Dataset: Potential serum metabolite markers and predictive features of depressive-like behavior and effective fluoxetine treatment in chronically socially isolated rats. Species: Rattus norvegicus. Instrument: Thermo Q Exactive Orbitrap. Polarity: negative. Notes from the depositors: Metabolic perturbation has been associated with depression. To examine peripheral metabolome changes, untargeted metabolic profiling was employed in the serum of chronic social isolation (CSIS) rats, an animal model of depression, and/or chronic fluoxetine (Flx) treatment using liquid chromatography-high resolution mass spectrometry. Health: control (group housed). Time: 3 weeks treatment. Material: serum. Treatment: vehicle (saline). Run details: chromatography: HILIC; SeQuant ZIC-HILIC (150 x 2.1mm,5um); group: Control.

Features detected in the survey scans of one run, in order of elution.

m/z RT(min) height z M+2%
73.971 21.81 8.1e4 - -
187.043 21.81 4.4e4 - -
452.922 21.81 8.9e3 - -
292.987 21.87 1.7e4 - -
89.041 21.87 1.4e4 - -
269.025 21.87 1.1e4 - -
75.009 21.92 3.1e5 - -
89.033 21.92 3.0e4 - -
148.971 21.92 8.5e3 - -
116.908 22.03 2.4e5 - -
89.003 22.03 6.3e4 - -
129.021 22.03 2.6e4 - -
90.027 22.03 2.0e4 - -
278.981 22.03 9.8e3 - -
160.843 22.09 5.3e5 - -
126.937 22.09 4.4e5 - -
161.047 22.09 1.4e5 - -
115.041 22.09 9.7e4 - -
92.976 22.09 6.7e4 - -
94.005 22.09 9.5e3 - -
84.944 22.14 1.4e4 - -
202.042 22.14 9.1e3 - -
190.950 22.25 3.0e4 - -
206.945 22.25 1.5e4 - -
260.916 22.25 1.3e4 - -
258.937 22.25 1.1e4 - -
178.844 22.25 9.2e3 - -
192.929 22.31 3.4e5 1 34
146.925 22.31 1.6e5 - -
90.934 22.31 7.8e4 - -
148.920 22.31 5.1e4 - -
90.020 22.31 3.5e4 - -
196.922 22.31 2.2e4 - -
102.934 22.31 1.9e4 - -
148.940 22.31 1.7e4 - -
338.859 22.31 1.2e4 - -
89.047 22.36 6.3e4 - -
92.930 22.36 2.6e4 - -
89.006 22.36 1.6e4 - -
192.946 22.36 1.2e4 - -
112.991 22.36 1.2e4 - -
234.976 22.36 1.0e4 - -
129.057 22.42 3.6e5 - -
89.002 22.42 5.1e4 - -
236.955 22.42 1.2e4 - -
326.924 22.42 9.6e3 - -
61.988 22.47 5.1e5 - -
75.009 22.47 3.3e5 - -
77.016 22.47 1.0e4 - -
118.905 22.53 2.1e5 - -
138.861 22.53 2.3e4 - -
108.047 22.58 1.1e4 - -
160.843 22.64 4.6e5 - -
75.009 22.69 3.2e5 - -
89.016 22.69 4.4e4 - -
193.927 22.69 1.5e4 - -
149.938 22.75 9.0e3 - -
232.976 22.80 4.4e4 - -
89.014 22.80 2.7e4 - -
256.937 22.80 2.2e4 - -
125.874 22.80 1.8e4 - -
302.942 22.80 1.8e4 - -
146.934 22.80 1.0e4 - -
121.914 22.86 1.2e4 - -
195.875 22.86 9.5e3 - -
103.041 22.91 4.6e5 - -
132.869 22.91 4.5e5 - -
178.921 22.91 3.3e5 - -
102.950 22.91 3.3e5 - -
188.950 22.91 2.3e5 1 -
126.882 22.91 1.9e5 - -
188.934 22.91 1.8e5 1 13
170.872 22.91 1.5e5 - -
204.945 22.91 8.7e4 - -
123.948 22.91 8.4e4 - -
144.944 22.91 8.2e4 - -
258.916 22.91 6.3e4 - -
214.881 22.91 6.0e4 - -
191.929 22.91 4.9e4 - -
158.980 22.91 4.8e4 - -
207.919 22.91 4.3e4 - -
160.955 22.91 3.0e4 - -
122.896 22.91 2.8e4 - -
129.961 22.91 2.6e4 - -
153.901 22.91 2.5e4 - -
130.876 22.91 2.4e4 - -
340.835 22.91 2.3e4 - -
205.940 22.91 2.2e4 - -
100.955 22.91 2.0e4 - -
185.866 22.91 2.0e4 - -
308.863 22.91 1.8e4 - -
320.886 22.91 1.6e4 - -
324.851 22.91 1.5e4 - -
268.935 22.91 1.5e4 - -
116.966 22.91 1.3e4 - -
430.867 22.91 1.3e4 - -
186.898 22.91 1.2e4 - -
87.926 22.91 1.2e4 - -
124.887 22.91 1.2e4 - -
106.945 22.91 1.1e4 - -
